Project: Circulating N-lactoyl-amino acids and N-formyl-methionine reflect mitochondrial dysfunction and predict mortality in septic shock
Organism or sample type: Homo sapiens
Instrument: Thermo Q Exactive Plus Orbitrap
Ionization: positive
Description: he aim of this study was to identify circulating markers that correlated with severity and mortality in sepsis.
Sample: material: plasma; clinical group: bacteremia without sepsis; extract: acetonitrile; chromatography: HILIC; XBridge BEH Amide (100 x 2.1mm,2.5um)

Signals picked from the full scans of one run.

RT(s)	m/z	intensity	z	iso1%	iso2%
124	144.079	2.5e5	-	-	-
124	437.235	2.3e5	-	-	-
124	677.269	2.3e5	1	41	-
124	84.081	2.0e5	-	-	-
124	243.181	1.8e5	-	-	-
124	339.016	1.6e5	-	-	-
124	115.087	1.5e5	-	-	-
124	660.243	1.5e5	1	30	-
124	608.384	1.5e5	-	-	-
124	904.589	1.3e5	1	44	-
124	173.128	9.9e4	-	-	-
124	173.078	9.9e4	-	-	-
124	313.154	8.9e4	-	-	-
124	186.125	6.2e4	-	-	-
124	459.279	5.8e4	-	-	-
124	147.055	5.8e4	-	-	-
124	257.070	5.6e4	-	-	-
124	75.263	5.4e4	-	-	-
124	628.537	5.3e4	-	-	-
124	417.286	4.7e4	-	-	-
126	750.327	3.4e5	1	40	16
126	820.222	2.0e5	1	39	-
126	313.143	2.0e5	-	-	-
126	87.055	1.7e5	-	-	-
126	168.123	1.3e5	-	-	-
126	558.124	8.7e4	-	-	-
126	816.301	8.3e4	-	-	-
126	464.181	8.2e4	-	-	-
126	341.251	7.7e4	-	-	-
126	443.134	7.7e4	-	-	-
126	100.039	6.6e4	-	-	-
126	589.300	6.0e4	-	-	-
126	228.232	4.6e4	-	-	-
126	902.814	3.9e4	-	-	-
126	342.086	3.7e4	-	-	-
127	143.085	4.5e5	-	-	-
127	143.088	1.6e5	-	-	-
127	301.083	6.4e4	-	-	-
127	143.090	6.0e4	-	-	-
127	225.061	5.9e4	-	-	-
127	348.101	4.3e4	-	-	-
127	191.081	3.6e4	-	-	-
128	251.175	8.9e5	1	16	-
128	212.118	5.2e5	1	15	-
128	564.358	4.9e5	1	29	-
128	303.065	3.0e5	1	15	-
128	345.283	1.5e5	-	-	-
128	542.157	1.0e5	-	-	-
128	496.290	7.4e4	-	-	-
128	840.204	6.5e4	-	-	-
128	609.387	5.6e4	-	-	-
128	90.912	5.4e4	-	-	-
128	171.076	4.9e4	-	-	-
128	635.249	4.5e4	-	-	-
128	108.044	3.8e4	-	-	-
128	378.091	3.5e4	-	-	-
129	80.049	6.0e5	-	-	-
129	193.097	5.2e5	1	11	-
129	143.078	3.3e5	-	-	-
129	226.180	2.5e5	-	-	-
129	330.263	2.3e5	1	23	-
129	163.086	1.6e5	-	-	-
129	522.165	9.5e4	-	-	-
129	535.263	6.9e4	-	-	-
129	518.222	6.5e4	-	-	-
129	768.337	6.3e4	-	-	-
129	817.303	5.5e4	-	-	-
129	178.035	4.8e4	-	-	-
129	217.107	4.4e4	-	-	-
129	284.115	4.3e4	-	-	-
129	880.590	3.9e4	-	-	-
129	603.535	3.5e4	-	-	-
130	132.044	3.7e5	1	16	-
130	104.070	3.2e5	-	-	-
130	168.065	1.2e5	-	-	-
130	462.201	7.2e4	-	-	-
130	659.290	5.4e4	-	-	-
130	901.802	5.0e4	-	-	-
130	112.076	4.7e4	-	-	-
130	170.081	4.2e4	-	-	-
130	763.593	3.9e4	-	-	-
132	99.044	1.1e5	-	-	-
132	710.258	6.4e4	-	-	-
132	188.037	5.8e4	-	-	-
132	124.039	4.8e4	-	-	-
132	138.066	4.8e4	-	-	-
132	384.082	4.4e4	-	-	-
132	195.113	4.1e4	-	-	-
133	344.279	6.3e5	-	-	-
133	480.344	1.8e5	1	37	-
133	100.112	1.5e5	-	-	-
133	170.100	1.1e5	-	-	-
133	218.048	9.1e4	-	-	-
133	570.355	8.0e4	-	-	-
133	357.282	6.8e4	-	-	-
133	124.083	6.3e4	-	-	-
133	128.070	5.5e4	-	-	-
133	130.032	5.2e4	-	-	-
133	89.071	4.5e4	-	-	-
133	135.080	4.3e4	-	-	-
133	329.005	4.2e4	-	-	-
133	317.149	4.1e4	-	-	-
133	118.068	3.9e4	-	-	-
133	327.008	3.7e4	-	-	-
133	199.169	3.7e4	-	-	-
133	442.352	3.4e4	-	-	-
134	568.339	7.5e5	1	36	-
134	116.071	3.9e5	-	-	-
134	343.267	2.9e5	-	-	-
134	495.327	2.0e5	-	-	-
134	658.286	1.6e5	-	-	-
134	483.327	1.3e5	-	-	-
134	492.191	1.1e5	-	-	-
134	686.259	9.4e4	-	-	-
134	123.047	7.1e4	-	-	-
134	279.159	7.0e4	-	-	-
134	780.455	6.8e4	-	-	-
134	522.222	6.2e4	-	-	-
134	478.196	6.2e4	-	-	-
134	167.073	5.3e4	-	-	-
134	333.144	5.2e4	-	-	-
134	833.409	5.0e4	-	-	-
134	496.280	4.4e4	-	-	-
134	410.290	3.7e4	-	-	-
135	512.268	4.7e4	-	-	-
135	206.067	3.7e4	-	-	-
136	496.310	2.2e5	-	-	-
136	104.107	1.9e5	-	-	-
136	387.293	1.0e5	-	-	-
136	240.159	9.8e4	-	-	-
136	486.237	9.3e4	-	-	-
136	123.092	5.1e4	-	-	-
136	548.369	4.3e4	-	-	-
136	200.996	4.3e4	-	-	-
136	345.024	3.6e4	-	-	-
136	146.081	3.3e4	-	-	-
136	595.270	3.3e4	-	-	-
136	81.070	3.3e4	-	-	-
138	546.355	5.4e5	1	29	-
138	510.355	4.0e5	-	-	-
138	130.159	3.9e5	1	11	-
138	329.251	1.5e5	-	-	-
138	496.291	9.4e4	-	-	-
138	566.321	7.9e4	-	-	-
138	337.142	7.3e4	-	-	-
138	670.228	5.6e4	-	-	-
138	520.380	5.5e4	-	-	-
138	162.055	5.5e4	-	-	-
138	414.321	5.2e4	-	-	-
138	243.134	4.6e4	-	-	-
138	126.895	4.5e4	-	-	-
138	124.897	4.4e4	-	-	-
138	307.238	3.9e4	-	-	-
138	117.102	3.6e4	-	-	-
138	582.423	3.6e4	-	-	-
138	141.066	3.4e4	-	-	-
138	562.327	3.2e4	-	-	-
139	177.066	1.9e5	-	-	-
139	352.165	5.3e4	-	-	-
139	148.039	4.8e4	-	-	-
139	152.070	3.2e4	-	-	-
140	249.159	4.2e5	1	17	-
140	126.066	2.1e5	-	-	-
140	991.671	1.7e5	1	56	-
140	241.093	1.1e5	-	-	-
140	508.340	7.8e4	-	-	-
140	478.329	7.6e4	-	-	-
140	544.119	6.4e4	-	-	-
140	142.086	5.4e4	-	-	-
140	115.095	4.7e4	-	-	-
140	155.070	4.4e4	-	-	-
140	438.297	3.7e4	-	-	-
140	560.310	3.2e4	-	-	-
141	494.324	7.9e5	-	-	-
141	328.248	7.5e5	-	-	-
141	542.322	6.4e5	1	30	-
141	502.292	5.6e5	1	26	-
141	482.324	4.8e5	-	-	-
141	478.292	4.5e5	1	33	-
141	386.290	3.5e5	-	-	-
141	183.113	2.8e5	1	9	-
141	597.286	2.6e5	1	37	-
141	416.315	2.4e5	1	31	-
141	104.107	1.8e5	-	-	-
141	480.309	1.8e5	1	35	-
141	482.360	1.6e5	1	32	-
141	136.039	1.6e5	-	-	-
141	508.376	1.3e5	1	37	-
141	274.183	1.2e5	-	-	-
141	127.086	9.1e4	-	-	-
141	154.050	8.8e4	-	-	-
141	212.164	7.9e4	-	-	-
141	412.305	7.6e4	-	-	-
141	574.316	7.5e4	-	-	-
141	578.390	6.7e4	-	-	-
141	548.274	6.0e4	-	-	-
141	370.204	5.8e4	-	-	-
141	321.217	5.5e4	-	-	-
141	259.176	5.1e4	-	-	-
141	251.128	4.9e4	-	-	-
